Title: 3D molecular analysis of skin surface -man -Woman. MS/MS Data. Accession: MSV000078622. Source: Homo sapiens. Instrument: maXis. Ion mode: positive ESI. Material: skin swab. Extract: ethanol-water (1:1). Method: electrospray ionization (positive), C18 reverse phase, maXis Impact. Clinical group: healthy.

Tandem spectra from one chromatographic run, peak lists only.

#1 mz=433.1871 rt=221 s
m/z: 131.0343 151.0473 151.1134 153.0963 173.0969 187.0600 210.9462 235.0973 247.1128 269.1844 293.2145 297.1633 305.1541 307.1643 308.1823 313.1487 354.1967 361.1899 370.2039 375.4024 392.1130 395.1174 395.2321 402.1377 403.1399 413.1621 417.2574 431.2037
relative abundance: 0.506 0.520 0.636 0.493 0.584 0.571 0.545 0.559 0.636 0.649 0.532 0.480 0.662 1.000 0.675 0.506 0.662 0.740 0.649 0.545 0.688 0.624 0.714 0.532 0.545 0.532 0.532 0.493

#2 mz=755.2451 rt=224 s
m/z: 107.9728 136.0051 173.0968 193.0814 249.1125 287.7878 335.1819 337.0911 337.1395 341.0778 367.0861 372.1552 391.1480 441.1529 444.1554 519.0493 522.1821 569.6558 642.7014 656.7820 684.6978 714.4069 718.2841 733.7528 737.2391 751.3049 752.3744 753.2457
relative abundance: 0.513 0.299 0.385 0.333 0.359 0.436 0.598 0.427 1.000 0.299 0.299 0.487 0.316 0.359 0.385 0.291 0.291 0.470 0.376 0.316 0.427 0.444 0.291 0.359 0.376 0.367 0.291 0.385

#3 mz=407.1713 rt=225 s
m/z: 139.0435 158.9596 162.9991 174.0696 190.0959 191.1124 237.1369 237.7379 249.0404 255.0618 264.0734 265.0703 271.9667 305.1542 309.1753 339.2210 343.1134 348.0518 348.7799 349.1553 355.1974 365.1750 384.8885 390.1729 405.1242 405.1829 405.2237
relative abundance: 0.546 0.439 0.743 0.758 0.439 0.682 0.258 0.258 0.743 0.636 0.531 0.621 0.652 0.652 0.788 0.470 0.667 0.606 0.091 0.636 0.531 0.303 0.455 0.636 0.591 0.894 1.000

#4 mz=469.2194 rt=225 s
m/z: 123.0773 147.0415 162.8213 163.0779 177.1125 181.0508 210.1147 224.1315 248.7798 267.1023 272.1144 297.1154 313.1136 409.0790 409.1325 410.1261 411.1382 412.2041 425.1395 448.1446 450.2640 453.1969 461.9271 466.2912 467.1037 467.2177 467.2672
relative abundance: 0.455 0.345 0.273 0.309 0.418 0.354 0.536 0.418 0.182 0.291 0.373 0.300 0.391 0.418 0.255 0.300 0.354 0.273 0.446 0.382 0.591 0.446 0.582 0.282 0.291 0.336 1.000

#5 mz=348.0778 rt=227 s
m/z: 225.1695 227.2016 287.0123 287.9536 289.9155 292.2070 294.2174 300.1710 305.0778 305.1369 308.0288 316.9352 322.9183 327.0652 341.2381 345.0958
relative abundance: 0.800 0.720 0.640 0.880 0.640 0.680 0.860 0.800 1.000 0.600 0.620 0.820 0.560 0.360 0.660 0.420

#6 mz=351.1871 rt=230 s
m/z: 135.0624 161.0967 172.9216 183.0376 206.0388 209.8004 213.1281 215.0264 215.0936 225.0768 243.0569 262.1657 267.1576 270.8128 292.1559 293.0851 303.3180 310.0997 313.1875 317.2362 332.1953 333.1982 335.3217 349.1641 349.1959 349.2854
relative abundance: 0.165 0.091 0.021 0.140 0.147 0.197 0.193 0.126 0.133 0.130 0.207 0.158 0.126 0.123 0.133 0.154 0.235 0.144 0.179 0.197 0.095 0.133 0.144 0.158 1.000 0.246

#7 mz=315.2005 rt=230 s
m/z: 109.1069 119.9952 131.0480 146.0683 152.9511 173.0576 181.0481 188.9590 219.1045 221.1149 227.0005 254.1473 261.1743 263.0783 270.9536 272.9159 275.8231 277.1797 293.1839 295.0848 295.1908 297.1771 299.1873 299.2802 313.1628 313.2010
relative abundance: 0.836 0.716 0.716 0.657 0.641 0.209 0.597 0.507 0.940 0.612 0.761 0.492 0.701 1.000 0.283 0.671 0.388 0.627 0.627 0.537 0.373 0.358 0.687 1.000 0.791 0.641

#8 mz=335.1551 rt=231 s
m/z: 133.1038 137.0561 147.0173 177.0249 177.0514 194.9968 205.8388 219.0955 244.9964 252.7627 277.2094 288.9402 297.1563 316.9951 333.1592 333.2131 333.2440
relative abundance: 0.759 0.724 0.983 0.483 0.586 0.241 0.224 0.655 1.000 0.793 0.742 0.638 0.742 0.759 0.897 0.914 0.897

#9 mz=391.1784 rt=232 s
m/z: 129.0736 147.0800 149.0282 167.0325 171.0243 196.9887 223.1404 257.1474 286.0116 311.1692 313.1908 334.3129 335.1867 337.1788 352.2481 359.1535 366.9565 373.1194 373.2001 381.1884 389.1082 389.1945 389.2534
relative abundance: 0.807 0.684 1.000 0.649 0.965 0.895 0.649 0.526 0.298 0.666 0.631 0.772 0.754 0.596 0.579 1.000 0.298 0.614 0.649 0.965 0.579 0.561 0.912

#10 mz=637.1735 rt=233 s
m/z: 119.0900 123.0485 157.0685 164.0907 179.0801 181.0453 207.0596 293.2519 295.2009 324.0131 329.0977 333.1169 344.1239 349.2034 363.2114 367.1433 373.1693 385.1850 389.1513 413.1457 441.1411 500.3119 559.9234 634.2140 634.8205 635.2054 635.2484 635.3617
relative abundance: 0.833 0.666 0.717 0.616 0.750 0.700 0.733 0.583 0.817 0.817 0.616 0.583 0.666 0.683 0.783 0.800 0.733 1.000 0.600 0.600 0.566 0.833 0.983 0.767 0.633 0.800 0.583 0.600

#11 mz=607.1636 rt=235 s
m/z: 95.9253 119.0445 183.1048 230.0265 255.1665 269.0701 311.1201 394.7574 395.1054 402.0897 417.1598 439.2623 469.1571 493.0434 496.1146 502.2857 526.4974 536.2126 546.6678 552.6768 559.0009 561.3228 584.6572 584.9844 586.9787 591.3596 605.1957 605.3783
relative abundance: 0.342 0.260 0.266 0.253 0.253 0.317 0.253 0.291 0.266 0.329 0.266 0.310 0.260 0.348 0.266 0.285 0.298 0.285 0.348 0.329 0.342 0.279 0.291 0.291 0.298 0.266 1.000 0.279

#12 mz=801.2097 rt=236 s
m/z: 120.0910 167.0763 167.9287 188.0464 209.0717 249.1125 266.1891 287.1435 291.1328 305.0984 311.0850 320.0280 425.0859 432.1347 444.9442 465.2173 479.0794 489.1671 496.1190 519.2579 596.9182 597.6136 715.0720 718.5990 745.2466 762.8580 770.2571 782.2659
relative abundance: 0.567 0.824 0.541 0.486 0.567 0.541 0.581 0.541 0.594 0.662 0.581 0.513 0.567 0.554 0.554 0.622 0.513 0.554 0.554 0.541 0.608 0.527 1.000 0.541 0.635 0.716 0.756 0.648
